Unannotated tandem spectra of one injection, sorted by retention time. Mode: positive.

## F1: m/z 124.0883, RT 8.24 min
peak_list <- data.frame(m_z = c(124.0850, 115.9587, 84.0444, 83.0561),
  abundance = c(100, 4, 4, 4))

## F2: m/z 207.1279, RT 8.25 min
peak_list <- data.frame(m_z = c(207.1241, 191.0280, 167.0993, 166.0980, 166.0459, 165.1135, 149.0724, 148.0868, 125.0906, 124.0846, 84.0466, 83.0598),
  abundance = c(100, 2, 3, 19, 2, 55, 3, 28, 5, 12, 3, 11))

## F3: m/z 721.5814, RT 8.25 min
peak_list <- data.frame(m_z = c(721.5873, 717.5092, 715.0223, 563.3833, 548.5409, 505.3334, 334.9142, 299.7352, 233.1730, 175.1328, 140.0619, 118.0957, 117.0888, 81.0296),
  abundance = c(100, 17, 12, 10, 13, 10, 11, 9, 17, 34, 10, 14, 55, 11))

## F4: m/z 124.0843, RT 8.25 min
peak_list <- data.frame(m_z = c(124.0867, 116.9641, 115.9661, 83.0581),
  abundance = c(100, 4, 4, 3))

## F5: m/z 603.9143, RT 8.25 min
peak_list <- data.frame(m_z = c(603.9072, 601.4688, 600.9225, 592.4102, 452.2862, 439.3064, 347.2335, 290.8759, 277.1625, 235.1579, 204.1314, 157.1235, 115.0692, 106.0320),
  abundance = c(100, 21, 23, 27, 21, 22, 24, 24, 20, 25, 22, 21, 21, 22))

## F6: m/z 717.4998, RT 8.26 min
peak_list <- data.frame(m_z = c(447.2989, 302.2111, 244.1686, 234.1784, 233.1707, 215.1471, 186.1239, 175.1331, 157.1040, 117.0897, 115.0737, 101.0959, 99.0813, 81.0293),
  abundance = c(14, 16, 25, 18, 48, 48, 58, 52, 14, 100, 26, 20, 17, 32))

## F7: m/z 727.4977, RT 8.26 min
peak_list <- data.frame(m_z = c(727.4874, 725.5071, 717.4789, 696.3723, 365.1337, 338.1200, 337.1071, 313.1958, 233.1759, 215.1525, 131.0724, 117.0893, 115.0756, 81.0295),
  abundance = c(100, 38, 21, 22, 38, 22, 36, 67, 31, 23, 22, 36, 39, 33))

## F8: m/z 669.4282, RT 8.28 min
peak_list <- data.frame(m_z = c(669.4285, 667.7985, 667.4550, 666.9520, 666.6273, 650.4375, 602.0232, 337.1291, 311.2932, 301.0022, 287.1892, 229.1419, 88.0495, 87.0428),
  abundance = c(100, 6, 23, 38, 8, 5, 4, 4, 12, 4, 4, 6, 4, 23))

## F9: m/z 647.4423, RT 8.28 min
peak_list <- data.frame(m_z = c(647.4387, 645.6343, 447.0713, 435.8690, 350.2633, 338.1125, 337.1057, 206.9871, 195.9576, 189.1233, 188.1251, 160.1072, 87.0434, 79.0631),
  abundance = c(12, 3, 3, 2, 3, 8, 100, 3, 4, 2, 3, 2, 4, 2))

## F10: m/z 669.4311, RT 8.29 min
peak_list <- data.frame(m_z = c(669.4277, 667.4535, 667.3890, 666.9505, 646.4182, 337.0991, 311.2978, 229.1398, 203.1280, 200.1203, 117.0897, 115.0727, 87.0429, 81.0297),
  abundance = c(100, 30, 3, 16, 6, 3, 4, 8, 4, 7, 5, 3, 18, 3))

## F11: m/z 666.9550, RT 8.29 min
peak_list <- data.frame(m_z = c(666.9453, 664.9784, 664.4661, 646.9293, 646.4261, 643.5272, 591.3796, 319.2133, 316.1989, 287.1821, 287.0991, 203.1202, 115.0650, 87.0411),
  abundance = c(41, 17, 9, 14, 12, 9, 9, 13, 15, 12, 9, 17, 9, 100))

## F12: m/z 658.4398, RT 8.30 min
peak_list <- data.frame(m_z = c(650.4075, 467.2267, 395.2718, 331.1984, 261.1646, 233.1689, 229.1439, 203.1244, 200.1225, 175.1321, 117.0911, 87.0423, 85.0999, 81.0302),
  abundance = c(10, 10, 11, 10, 16, 13, 18, 12, 16, 12, 10, 100, 12, 33))

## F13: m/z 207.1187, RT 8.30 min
peak_list <- data.frame(m_z = c(191.0974, 173.0972, 166.0966, 165.1124, 165.0860, 153.9817, 150.0627, 148.0874, 148.0568, 124.0868, 109.9923, 107.0052),
  abundance = c(5, 7, 45, 100, 4, 4, 7, 38, 5, 39, 8, 5))

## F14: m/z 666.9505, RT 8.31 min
peak_list <- data.frame(m_z = c(666.9519, 664.9724, 664.4749, 646.9247, 646.4278, 329.1948, 258.1632, 233.1719, 229.1423, 200.1212, 145.0863, 117.0878, 88.0444, 87.0424),
  abundance = c(97, 11, 29, 10, 18, 15, 17, 10, 15, 18, 25, 19, 14, 100))

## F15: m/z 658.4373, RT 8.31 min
peak_list <- data.frame(m_z = c(654.9048, 417.2703, 337.1018, 309.2346, 282.2789, 261.1700, 233.1783, 203.1287, 146.0853, 145.0852, 118.0915, 117.0902, 88.0465, 87.0422),
  abundance = c(8, 9, 9, 8, 12, 11, 17, 18, 8, 11, 9, 15, 8, 100))

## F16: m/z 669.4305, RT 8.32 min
peak_list <- data.frame(m_z = c(669.4326, 667.4592, 667.0349, 666.9534, 646.9236, 287.1852, 261.1666, 258.1657, 229.1402, 203.1304, 200.1194, 88.0481, 87.0429, 81.0272),
  abundance = c(100, 14, 3, 26, 4, 3, 2, 5, 5, 4, 7, 3, 14, 3))

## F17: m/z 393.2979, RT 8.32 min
peak_list <- data.frame(m_z = c(393.2935, 355.1265, 337.1024, 312.8847, 281.1671, 238.0541, 221.0308, 168.0334, 167.0313, 151.0336, 150.0176, 149.0213, 121.0304, 87.0287),
  abundance = c(58, 3, 6, 4, 7, 4, 4, 7, 16, 5, 7, 100, 6, 4))

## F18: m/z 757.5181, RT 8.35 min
peak_list <- data.frame(m_z = c(757.5184, 755.5428, 755.0421, 754.5328, 366.1345, 365.1361, 302.2034, 273.1863, 234.1812, 215.1465, 186.1199, 184.0724, 117.0880, 93.0687),
  abundance = c(100, 13, 17, 3, 6, 36, 3, 7, 4, 4, 4, 8, 13, 3))

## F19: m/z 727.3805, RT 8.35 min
peak_list <- data.frame(m_z = c(725.8582, 725.4909, 723.4500, 685.4157, 505.3394, 414.2737, 371.2402, 338.1090, 337.1037, 215.1675, 186.1271, 175.1333, 165.1206, 81.0258),
  abundance = c(4, 7, 4, 5, 4, 4, 5, 35, 100, 6, 5, 10, 4, 4))

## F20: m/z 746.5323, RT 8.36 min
peak_list <- data.frame(m_z = c(744.8289, 744.4856, 744.1504, 389.2596, 273.1916, 255.1582, 244.1609, 233.1725, 215.1497, 186.1260, 175.1323, 118.0941, 117.0906, 115.0741),
  abundance = c(39, 20, 32, 16, 15, 15, 26, 50, 56, 62, 50, 18, 100, 18))

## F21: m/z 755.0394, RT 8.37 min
peak_list <- data.frame(m_z = c(755.0452, 752.5427, 746.5327, 621.4221, 429.2765, 366.1460, 365.1355, 313.2086, 244.1649, 233.1717, 215.1440, 186.1218, 175.1279, 117.0907),
  abundance = c(100, 23, 30, 15, 21, 22, 61, 14, 24, 20, 20, 19, 18, 39))

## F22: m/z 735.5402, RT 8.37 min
peak_list <- data.frame(m_z = c(421.2345, 377.2579, 365.1412, 325.7023, 313.2786, 282.1989, 247.8280, 233.1766, 204.1537, 175.1329, 160.1217, 117.0890, 115.0774, 87.0404),
  abundance = c(12, 6, 9, 6, 7, 8, 9, 19, 10, 56, 8, 100, 8, 8))

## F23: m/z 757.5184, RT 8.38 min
peak_list <- data.frame(m_z = c(757.5197, 755.5463, 755.0420, 746.5348, 365.1367, 337.0998, 313.2005, 273.1877, 244.1655, 215.1483, 186.1258, 184.0705, 175.1298, 117.0903),
  abundance = c(100, 14, 23, 5, 6, 2, 2, 4, 3, 3, 3, 2, 5, 8))

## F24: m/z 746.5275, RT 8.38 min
peak_list <- data.frame(m_z = c(744.8446, 744.5096, 744.1528, 302.2124, 291.2148, 273.1877, 270.7062, 244.1709, 233.1741, 215.1441, 186.1241, 175.1299, 117.0914, 81.0303),
  abundance = c(31, 42, 23, 29, 33, 27, 21, 43, 33, 60, 71, 95, 100, 24))

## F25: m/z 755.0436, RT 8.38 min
peak_list <- data.frame(m_z = c(755.0364, 753.0582, 747.0244, 746.5324, 365.1389, 331.2074, 273.1826, 244.1706, 233.1715, 215.1441, 186.1239, 175.1303, 117.0896, 81.0292),
  abundance = c(100, 20, 36, 20, 48, 26, 22, 38, 42, 30, 20, 62, 89, 25))

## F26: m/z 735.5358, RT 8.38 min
peak_list <- data.frame(m_z = c(679.5246, 365.1342, 337.1090, 291.2097, 233.1757, 204.1531, 184.0784, 176.1339, 175.1321, 174.1171, 146.1115, 131.0322, 117.0900, 115.0733),
  abundance = c(10, 33, 14, 14, 31, 39, 9, 9, 89, 10, 16, 12, 100, 16))

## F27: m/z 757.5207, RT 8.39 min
peak_list <- data.frame(m_z = c(757.5193, 755.5458, 755.0460, 747.0312, 746.5303, 365.1376, 273.1859, 244.1680, 215.1416, 186.1229, 184.0709, 175.1315, 117.0878, 81.0299),
  abundance = c(100, 13, 16, 2, 2, 5, 4, 3, 3, 3, 2, 6, 6, 3))

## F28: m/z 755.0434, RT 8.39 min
peak_list <- data.frame(m_z = c(755.0469, 753.0176, 752.5718, 747.0276, 746.5389, 679.4694, 390.2571, 366.1472, 365.1346, 273.1919, 233.1721, 215.1485, 175.1299, 117.0897),
  abundance = c(100, 22, 28, 26, 18, 18, 23, 19, 48, 18, 40, 20, 29, 86))

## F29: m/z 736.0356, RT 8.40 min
peak_list <- data.frame(m_z = c(733.5442, 337.1054, 313.2642, 233.1753, 229.1435, 204.1531, 184.0728, 175.1321, 146.1131, 135.1002, 118.0924, 117.0898, 101.0936, 87.0440),
  abundance = c(35, 13, 12, 55, 16, 12, 34, 87, 14, 13, 12, 100, 11, 38))

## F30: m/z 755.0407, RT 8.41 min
peak_list <- data.frame(m_z = c(755.0394, 752.5551, 365.1337, 302.2059, 273.1924, 255.1588, 244.1681, 233.1784, 215.1465, 186.1243, 175.1306, 157.1078, 117.0899, 81.0296),
  abundance = c(100, 11, 19, 10, 10, 12, 13, 12, 9, 23, 23, 11, 33, 12))

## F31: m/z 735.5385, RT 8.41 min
peak_list <- data.frame(m_z = c(733.5502, 349.2681, 337.1010, 291.2231, 233.1755, 204.1535, 176.1324, 175.1313, 166.1258, 137.1060, 118.0932, 117.0898, 115.0739, 81.0289),
  abundance = c(57, 15, 16, 14, 65, 33, 13, 62, 15, 21, 12, 100, 13, 13))

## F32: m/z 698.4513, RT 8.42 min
peak_list <- data.frame(m_z = c(698.4482, 696.6612, 696.4692, 695.9660, 695.4741, 688.9667, 687.7732, 573.3736, 445.7293, 408.2586, 337.0985, 200.1168, 101.0940, 87.0428),
  abundance = c(100, 6, 25, 30, 7, 4, 5, 5, 5, 4, 5, 5, 7, 10))

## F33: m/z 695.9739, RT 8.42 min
peak_list <- data.frame(m_z = c(693.4949, 693.4333, 675.4564, 668.3481, 596.3924, 420.2754, 337.1015, 308.2153, 258.1587, 235.1684, 157.1282, 117.0903, 103.0742, 87.0436),
  abundance = c(44, 33, 44, 39, 34, 37, 45, 33, 35, 44, 47, 77, 35, 100))

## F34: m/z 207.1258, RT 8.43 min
peak_list <- data.frame(m_z = c(207.1243, 190.0957, 166.1162, 166.0938, 165.1132, 150.0696, 148.0852, 125.0697, 124.0849, 83.0587),
  abundance = c(100, 3, 7, 18, 62, 3, 33, 2, 12, 15))

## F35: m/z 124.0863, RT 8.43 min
peak_list <- data.frame(m_z = c(124.0856, 122.0951),
  abundance = c(100, 2))

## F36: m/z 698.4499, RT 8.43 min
peak_list <- data.frame(m_z = c(698.4530, 696.4745, 695.9750, 337.1078, 287.6829, 258.1656, 255.1604, 203.1242, 200.1187, 157.1181, 117.0886, 115.0732, 87.0411, 81.0312),
  abundance = c(100, 20, 39, 6, 3, 3, 3, 4, 5, 2, 6, 3, 15, 4))

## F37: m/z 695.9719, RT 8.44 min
peak_list <- data.frame(m_z = c(695.9741, 694.4603, 693.9967, 693.4946, 693.3944, 573.4962, 473.2737, 337.1050, 248.1643, 203.1320, 157.1221, 145.0833, 115.0744, 87.0433),
  abundance = c(77, 10, 19, 8, 10, 8, 9, 21, 9, 10, 11, 12, 11, 100))

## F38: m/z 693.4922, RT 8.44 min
peak_list <- data.frame(m_z = c(691.4642, 690.5209, 690.4482, 689.5201, 689.4323, 675.4540, 511.3575, 341.1977, 287.1869, 261.1680, 233.1757, 174.1248, 87.0421, 81.0227),
  abundance = c(31, 12, 13, 25, 9, 11, 9, 11, 9, 12, 10, 10, 100, 9))

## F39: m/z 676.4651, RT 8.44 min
peak_list <- data.frame(m_z = c(366.1342, 365.1343, 338.1047, 337.1032, 261.1811, 233.1725, 191.1358, 176.1443, 175.1333, 145.0920, 132.0380, 117.0926, 99.0807, 87.0418),
  abundance = c(20, 100, 4, 75, 4, 9, 4, 4, 4, 4, 4, 8, 4, 25))

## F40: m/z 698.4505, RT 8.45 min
peak_list <- data.frame(m_z = c(698.4517, 696.4714, 695.9761, 675.9643, 675.4432, 399.2331, 337.1011, 287.1815, 261.1675, 233.1758, 203.1292, 200.1249, 87.0430, 81.0291),
  abundance = c(100, 17, 35, 3, 3, 2, 3, 4, 2, 2, 2, 2, 21, 2))

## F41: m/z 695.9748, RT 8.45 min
peak_list <- data.frame(m_z = c(695.9709, 693.5027, 675.9460, 675.4478, 337.1116, 287.1875, 229.1369, 203.1255, 200.1162, 175.1368, 165.1914, 117.0873, 87.0421, 81.0300),
  abundance = c(93, 17, 11, 16, 8, 16, 18, 16, 10, 10, 7, 10, 100, 15))

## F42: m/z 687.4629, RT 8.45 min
peak_list <- data.frame(m_z = c(685.4305, 337.1096, 319.2072, 287.1860, 261.1724, 258.1626, 233.1681, 204.1544, 204.1298, 203.1210, 200.1223, 117.0888, 87.0426, 81.0286),
  abundance = c(10, 11, 8, 16, 8, 12, 18, 9, 14, 12, 31, 12, 100, 17))

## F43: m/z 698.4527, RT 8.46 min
peak_list <- data.frame(m_z = c(698.4528, 696.4765, 696.3577, 695.9770, 675.4561, 337.1041, 261.1664, 258.1632, 229.1438, 203.1273, 200.1214, 157.1223, 117.0919, 87.0420),
  abundance = c(100, 24, 3, 30, 2, 3, 4, 6, 6, 6, 5, 3, 2, 16))

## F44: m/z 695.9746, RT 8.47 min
peak_list <- data.frame(m_z = c(695.9785, 693.9915, 693.4886, 692.9603, 675.4459, 650.4196, 457.2783, 337.1060, 258.1649, 145.0821, 117.0906, 99.0788, 87.0427, 81.0250),
  abundance = c(100, 28, 24, 10, 20, 10, 10, 25, 13, 11, 12, 12, 85, 10))

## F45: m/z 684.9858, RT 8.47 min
peak_list <- data.frame(m_z = c(683.4301, 399.2301, 366.1387, 365.1363, 338.1072, 337.1055, 319.1985, 287.1914, 203.1272, 200.1186, 175.1344, 137.0948, 115.0711, 87.0424),
  abundance = c(7, 9, 10, 11, 8, 7, 9, 10, 20, 7, 9, 8, 11, 100))

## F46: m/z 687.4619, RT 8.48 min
peak_list <- data.frame(m_z = c(685.4407, 684.9465, 417.2480, 313.7258, 261.1703, 258.1648, 233.1803, 229.1399, 203.1233, 175.1360, 145.0819, 117.0878, 87.0421, 81.0299),
  abundance = c(18, 9, 8, 13, 9, 12, 15, 11, 15, 10, 10, 24, 100, 28))

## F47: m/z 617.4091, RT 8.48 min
peak_list <- data.frame(m_z = c(617.4083, 615.5729, 615.4208, 614.9379, 614.4144, 595.0625, 594.9029, 337.1061, 331.1455, 270.1073, 206.8219, 206.1386, 165.1664, 99.0771),
  abundance = c(100, 15, 24, 16, 6, 5, 5, 13, 4, 5, 4, 7, 5, 7))

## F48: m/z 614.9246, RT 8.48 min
peak_list <- data.frame(m_z = c(614.9253, 613.4167, 613.3286, 612.9274, 612.4053, 611.8936, 611.3944, 610.8502, 573.3669, 337.1023, 286.2769, 157.1183, 99.0780, 81.0697),
  abundance = c(51, 33, 27, 30, 38, 44, 100, 24, 32, 27, 26, 43, 22, 24))

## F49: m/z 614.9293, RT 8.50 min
peak_list <- data.frame(m_z = c(614.9243, 613.3882, 612.3677, 611.8839, 611.3943, 611.3353, 424.3234, 380.2506, 338.1064, 337.1024, 235.1642, 206.1390, 157.1245, 87.0454),
  abundance = c(100, 24, 27, 60, 33, 34, 25, 32, 45, 61, 34, 28, 30, 34))

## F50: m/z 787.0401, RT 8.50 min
peak_list <- data.frame(m_z = c(787.0363, 785.5072, 784.5665, 784.0704, 784.0059, 783.5450, 783.0312, 337.1091, 273.1914, 184.0765, 175.1345, 117.0901, 87.0411, 81.0299),
  abundance = c(100, 7, 17, 28, 14, 7, 7, 11, 11, 6, 7, 10, 9, 7))

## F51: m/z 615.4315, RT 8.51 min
peak_list <- data.frame(m_z = c(612.4291, 612.3887, 611.8679, 594.4080, 573.3611, 485.3060, 469.3425, 338.1066, 337.1045, 281.1052, 235.1590, 206.1395, 99.0822, 87.0411),
  abundance = c(91, 45, 66, 71, 45, 51, 46, 62, 100, 46, 82, 59, 45, 79))

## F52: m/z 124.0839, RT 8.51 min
peak_list <- data.frame(m_z = c(124.0865, 115.9632),
  abundance = c(100, 2))

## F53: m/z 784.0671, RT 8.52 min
peak_list <- data.frame(m_z = c(784.0727, 780.5190, 677.4937, 579.5456, 563.3784, 429.2775, 337.1024, 324.0548, 273.1464, 264.8575, 189.1571, 184.0652, 175.1280, 117.0915),
  abundance = c(100, 26, 29, 24, 42, 25, 51, 29, 23, 38, 29, 31, 35, 51))

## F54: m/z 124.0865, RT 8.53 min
peak_list <- data.frame(m_z = c(124.0861, 116.9707),
  abundance = c(100, 2))

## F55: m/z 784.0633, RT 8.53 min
peak_list <- data.frame(m_z = c(784.0662, 782.0516, 776.0537, 735.5457, 685.2866, 669.9771, 617.1674, 349.2736, 291.2124, 244.1555, 233.1711, 184.0752, 175.1341, 117.0903),
  abundance = c(100, 10, 14, 10, 9, 9, 11, 10, 9, 11, 13, 15, 19, 43))

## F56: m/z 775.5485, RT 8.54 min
peak_list <- data.frame(m_z = c(677.4425, 488.3284, 365.1328, 313.1909, 291.2155, 244.1615, 234.1772, 233.1710, 215.1476, 186.1212, 175.1324, 117.0903, 87.0411, 81.0313),
  abundance = c(9, 12, 10, 8, 10, 11, 9, 28, 11, 12, 33, 100, 10, 14))

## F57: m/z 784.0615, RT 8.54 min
peak_list <- data.frame(m_z = c(784.0612, 782.0950, 781.5856, 777.0769, 490.7186, 365.1356, 331.2326, 302.2044, 271.1489, 244.1635, 233.1788, 215.1497, 175.1328, 117.0892),
  abundance = c(100, 8, 16, 12, 9, 15, 10, 9, 10, 10, 8, 12, 12, 16))

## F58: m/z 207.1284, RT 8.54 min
peak_list <- data.frame(m_z = c(166.1165, 166.0961, 165.1142, 150.0663, 149.0841, 148.0878, 125.0689, 124.0845, 124.0334, 105.0358, 83.0589),
  abundance = c(14, 21, 100, 4, 3, 31, 7, 12, 4, 4, 5))

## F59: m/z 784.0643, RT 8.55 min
peak_list <- data.frame(m_z = c(784.0622, 782.0845, 781.5695, 775.5491, 429.2812, 365.1333, 302.2052, 233.1752, 215.1400, 186.1210, 175.1303, 117.0901, 87.0419, 81.0298),
  abundance = c(100, 8, 12, 8, 8, 12, 8, 15, 12, 16, 18, 35, 10, 8))

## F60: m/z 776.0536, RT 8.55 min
peak_list <- data.frame(m_z = c(487.3174, 429.2874, 337.1043, 302.7090, 302.2083, 291.2180, 273.1805, 244.1649, 233.1752, 215.1431, 186.1230, 176.1349, 175.1324, 117.0908),
  abundance = c(12, 8, 15, 9, 11, 9, 10, 35, 28, 29, 30, 14, 40, 100))

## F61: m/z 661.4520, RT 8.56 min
peak_list <- data.frame(m_z = c(661.4501, 659.4734, 658.9741, 650.4699, 619.3966, 609.4223, 551.3395, 495.2553, 448.7136, 380.7071, 206.1401, 157.1218, 99.0760, 77.0616),
  abundance = c(100, 10, 7, 5, 4, 4, 4, 5, 4, 4, 5, 8, 5, 3))

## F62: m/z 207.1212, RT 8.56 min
peak_list <- data.frame(m_z = c(207.1227, 191.0970, 171.0767, 166.0988, 166.0395, 165.1103, 149.0917, 149.0690, 148.0841, 140.9571, 125.0682, 124.0880, 83.0586),
  abundance = c(100, 3, 4, 30, 3, 70, 3, 3, 28, 4, 9, 19, 14))

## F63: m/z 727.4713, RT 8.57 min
peak_list <- data.frame(m_z = c(727.4724, 725.5004, 724.9979, 723.5598, 704.4659, 686.4462, 685.4315, 337.1015, 287.1968, 233.1663, 117.0881, 108.0862, 87.0438, 81.0296),
  abundance = c(100, 35, 35, 6, 6, 6, 9, 20, 7, 6, 7, 7, 25, 9))

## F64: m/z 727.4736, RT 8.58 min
peak_list <- data.frame(m_z = c(727.4724, 725.8204, 725.4996, 724.9931, 704.4793, 591.3745, 338.1078, 337.1027, 203.1284, 186.1232, 117.0904, 115.0761, 87.0424, 81.0293),
  abundance = c(100, 3, 25, 29, 4, 2, 2, 8, 2, 3, 4, 3, 20, 4))

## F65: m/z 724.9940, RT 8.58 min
peak_list <- data.frame(m_z = c(724.9913, 723.0174, 722.5178, 705.4569, 704.9634, 704.4684, 686.4550, 685.4307, 399.2437, 337.1089, 258.1581, 203.1254, 87.0420, 81.0309),
  abundance = c(100, 25, 12, 13, 19, 26, 20, 23, 15, 32, 14, 20, 62, 12))

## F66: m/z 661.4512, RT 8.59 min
peak_list <- data.frame(m_z = c(661.4514, 659.4747, 658.9545, 658.4918, 528.3634, 383.1403, 322.2356, 313.2060, 243.8789, 235.1610, 206.1359, 157.1181, 132.0359, 117.0897),
  abundance = c(100, 8, 7, 4, 4, 6, 4, 4, 4, 5, 4, 8, 4, 9))

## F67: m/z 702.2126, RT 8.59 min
peak_list <- data.frame(m_z = c(699.9753, 699.4630, 698.9529, 698.4427, 445.1184, 372.0983, 371.0970, 359.0247, 355.0716, 337.1056, 299.0616, 225.0436, 223.0620, 87.0421),
  abundance = c(31, 59, 100, 39, 40, 41, 64, 47, 58, 34, 60, 31, 56, 29))

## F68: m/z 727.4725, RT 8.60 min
peak_list <- data.frame(m_z = c(727.4742, 725.4972, 724.9953, 704.9632, 704.4810, 337.1026, 287.1812, 258.1629, 203.1275, 200.1182, 117.0893, 102.0981, 99.0787, 87.0419),
  abundance = c(100, 27, 34, 2, 3, 5, 2, 3, 2, 3, 3, 2, 4, 16))

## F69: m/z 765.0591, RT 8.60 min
peak_list <- data.frame(m_z = c(761.5866, 425.3300, 349.2700, 337.1037, 291.2064, 234.1731, 233.1735, 204.1535, 184.0748, 175.1321, 146.1116, 117.0901, 115.0751, 87.0414),
  abundance = c(13, 14, 16, 35, 13, 20, 67, 38, 31, 100, 11, 93, 22, 13))

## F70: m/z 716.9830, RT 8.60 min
peak_list <- data.frame(m_z = c(475.2879, 454.3358, 337.1047, 262.1774, 261.1675, 229.1442, 203.1240, 200.1191, 175.1259, 147.1141, 145.0836, 117.0894, 99.0780, 87.0417),
  abundance = c(6, 5, 14, 6, 13, 8, 21, 16, 14, 6, 6, 13, 11, 100))

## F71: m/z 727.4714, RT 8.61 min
peak_list <- data.frame(m_z = c(727.4743, 725.4937, 725.1486, 724.9971, 704.9783, 337.1013, 291.2148, 258.1642, 229.1406, 203.1275, 200.1176, 117.0898, 87.0425, 81.0289),
  abundance = c(100, 30, 3, 44, 2, 4, 2, 3, 3, 3, 3, 3, 24, 3))

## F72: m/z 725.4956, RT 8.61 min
peak_list <- data.frame(m_z = c(725.5032, 723.5025, 723.0297, 722.5109, 704.9700, 704.4741, 686.4406, 337.1035, 258.1646, 229.1445, 175.1427, 145.0824, 117.0887, 87.0423),
  abundance = c(57, 7, 17, 15, 14, 18, 8, 12, 8, 6, 7, 14, 18, 100))

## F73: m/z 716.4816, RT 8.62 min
peak_list <- data.frame(m_z = c(713.4670, 432.2976, 261.1634, 258.1620, 255.1732, 229.1407, 204.1286, 203.1295, 200.1214, 175.1381, 145.0858, 117.0894, 87.0426, 81.0302),
  abundance = c(11, 11, 17, 11, 11, 21, 10, 16, 36, 13, 17, 23, 100, 13))

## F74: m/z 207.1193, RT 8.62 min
peak_list <- data.frame(m_z = c(207.1227, 167.0966, 166.1199, 166.0969, 165.1134, 164.9738, 150.0571, 149.0890, 149.0525, 148.0868, 125.0910, 125.0638, 124.0851, 83.0544),
  abundance = c(100, 3, 6, 24, 69, 2, 3, 4, 3, 23, 3, 3, 9, 4))

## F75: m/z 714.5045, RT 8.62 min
peak_list <- data.frame(m_z = c(712.4529, 337.1074, 319.1967, 287.1793, 261.1710, 258.1604, 229.1393, 203.1306, 200.1203, 166.1266, 115.0725, 101.0955, 88.0476, 87.0416),
  abundance = c(18, 13, 10, 16, 16, 14, 29, 43, 14, 11, 10, 10, 10, 100))

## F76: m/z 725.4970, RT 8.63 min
peak_list <- data.frame(m_z = c(725.4997, 723.0141, 722.5222, 704.4625, 337.1051, 287.1820, 258.1622, 229.1429, 175.1324, 145.0859, 117.0908, 88.0435, 87.0430, 81.0302),
  abundance = c(100, 15, 8, 17, 11, 10, 9, 16, 8, 15, 21, 8, 45, 17))

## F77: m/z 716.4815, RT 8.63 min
peak_list <- data.frame(m_z = c(658.7269, 631.4009, 603.4440, 452.0227, 435.2930, 261.1627, 258.1714, 229.1395, 204.1243, 203.1259, 200.1206, 117.0895, 87.0431, 81.0319),
  abundance = c(8, 7, 6, 6, 6, 8, 8, 20, 7, 12, 24, 10, 100, 19))

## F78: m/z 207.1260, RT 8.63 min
peak_list <- data.frame(m_z = c(207.1237, 170.1552, 166.1169, 166.0960, 165.1123, 165.0786, 165.0578, 149.0908, 148.0842, 136.9452, 124.0851, 124.0455, 86.8917, 83.0589),
  abundance = c(100, 2, 6, 18, 43, 4, 1, 5, 22, 3, 7, 2, 2, 12))

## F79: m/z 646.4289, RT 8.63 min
peak_list <- data.frame(m_z = c(646.4262, 644.9174, 644.4477, 643.9422, 623.4481, 338.1036, 337.1040, 337.0514, 235.1616, 233.1662, 115.0729, 101.0958, 99.0785, 87.0425),
  abundance = c(60, 4, 16, 9, 5, 5, 100, 5, 6, 6, 4, 4, 16, 7))

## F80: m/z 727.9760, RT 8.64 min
peak_list <- data.frame(m_z = c(727.9758, 726.0018, 725.4970, 724.9950, 704.9730, 704.4766, 685.4254, 337.1082, 287.1872, 229.1473, 203.1277, 175.1319, 117.0901, 87.0431),
  abundance = c(100, 11, 40, 30, 3, 4, 4, 8, 3, 5, 5, 4, 4, 15))

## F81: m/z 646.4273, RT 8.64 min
peak_list <- data.frame(m_z = c(646.4280, 644.4470, 643.9619, 513.2351, 338.1130, 337.1033, 337.0338, 235.1557, 233.1784, 206.1392, 175.1329, 158.1230, 117.0900, 115.0741),
  abundance = c(100, 16, 21, 6, 6, 80, 5, 7, 6, 8, 9, 6, 8, 9))

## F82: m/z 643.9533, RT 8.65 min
peak_list <- data.frame(m_z = c(643.9542, 641.9471, 641.4365, 640.9149, 640.4095, 623.3714, 365.1376, 337.1037, 321.2275, 233.1813, 206.1344, 157.1187, 101.1000, 99.0798),
  abundance = c(92, 67, 81, 100, 78, 34, 26, 86, 25, 28, 33, 54, 23, 57))

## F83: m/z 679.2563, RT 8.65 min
peak_list <- data.frame(m_z = c(677.4132, 416.7312, 396.9167, 367.1426, 366.1396, 365.1367, 365.0461, 338.1052, 337.1046, 337.0272, 280.8639, 227.9571, 204.1503),
  abundance = c(16, 2, 3, 7, 21, 100, 4, 9, 71, 3, 2, 2, 2))

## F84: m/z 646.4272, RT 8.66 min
peak_list <- data.frame(m_z = c(646.4280, 644.4495, 643.9558, 643.6087, 623.9197, 604.9476, 488.3415, 365.1465, 338.1075, 337.1033, 293.2047, 206.1395, 99.0769, 87.0434),
  abundance = c(100, 12, 12, 6, 9, 6, 6, 10, 11, 93, 6, 7, 8, 7))

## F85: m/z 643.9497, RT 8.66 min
peak_list <- data.frame(m_z = c(643.9526, 641.4203, 640.9131, 640.4131, 623.9472, 337.0978, 283.2565, 235.1644, 215.1643, 177.1228, 157.1234, 117.0883, 100.0808, 99.0781),
  abundance = c(100, 46, 89, 64, 17, 53, 20, 24, 22, 38, 42, 19, 18, 41))

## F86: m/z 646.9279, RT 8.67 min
peak_list <- data.frame(m_z = c(646.9299, 644.9610, 644.4464, 643.9443, 365.1480, 338.1136, 337.1046, 337.0207, 206.1420, 177.1191, 175.1360, 117.0830, 99.0787, 87.0439),
  abundance = c(61, 9, 14, 16, 4, 7, 100, 6, 5, 6, 5, 6, 12, 4))

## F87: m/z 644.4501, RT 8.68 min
peak_list <- data.frame(m_z = c(644.4481, 642.4791, 641.9666, 641.4714, 641.4258, 640.9150, 623.9194, 491.1327, 483.7335, 415.9288, 337.1073, 235.1605, 101.0573, 99.0792),
  abundance = c(51, 38, 24, 23, 92, 52, 29, 20, 24, 19, 100, 34, 20, 57))

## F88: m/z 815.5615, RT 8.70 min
peak_list <- data.frame(m_z = c(815.5630, 813.6802, 813.5884, 813.3608, 813.0828, 786.5345, 447.2964, 424.0313, 387.2310, 360.2517, 337.1088, 233.1738, 175.1335, 117.0889),
  abundance = c(100, 2, 17, 2, 14, 2, 3, 2, 3, 4, 6, 3, 4, 9))

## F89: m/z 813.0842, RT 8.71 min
peak_list <- data.frame(m_z = c(813.0879, 811.5639, 808.8735, 804.5728, 777.5417, 728.4940, 661.4404, 389.2567, 371.2412, 337.1027, 233.1771, 186.1228, 175.1250, 117.0877),
  abundance = c(100, 17, 14, 19, 16, 15, 13, 20, 16, 41, 21, 16, 15, 47))

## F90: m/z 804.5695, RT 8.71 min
peak_list <- data.frame(m_z = c(802.5862, 505.3348, 291.2128, 273.1718, 244.1637, 242.1843, 233.1767, 215.1434, 186.1211, 175.1281, 139.0727, 117.0905, 99.0713, 87.0371),
  abundance = c(13, 15, 32, 13, 42, 16, 36, 18, 27, 18, 17, 100, 12, 12))

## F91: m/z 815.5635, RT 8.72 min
peak_list <- data.frame(m_z = c(815.5612, 813.5854, 813.0813, 365.1362, 337.1073, 331.2348, 302.2003, 291.2199, 273.1855, 233.1750, 215.1486, 186.1225, 175.1320, 117.0897),
  abundance = c(100, 25, 23, 2, 3, 2, 2, 2, 2, 5, 4, 3, 5, 6))

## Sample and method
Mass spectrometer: maXis
Run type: blank
Dataset: Danone fermentation study
Repository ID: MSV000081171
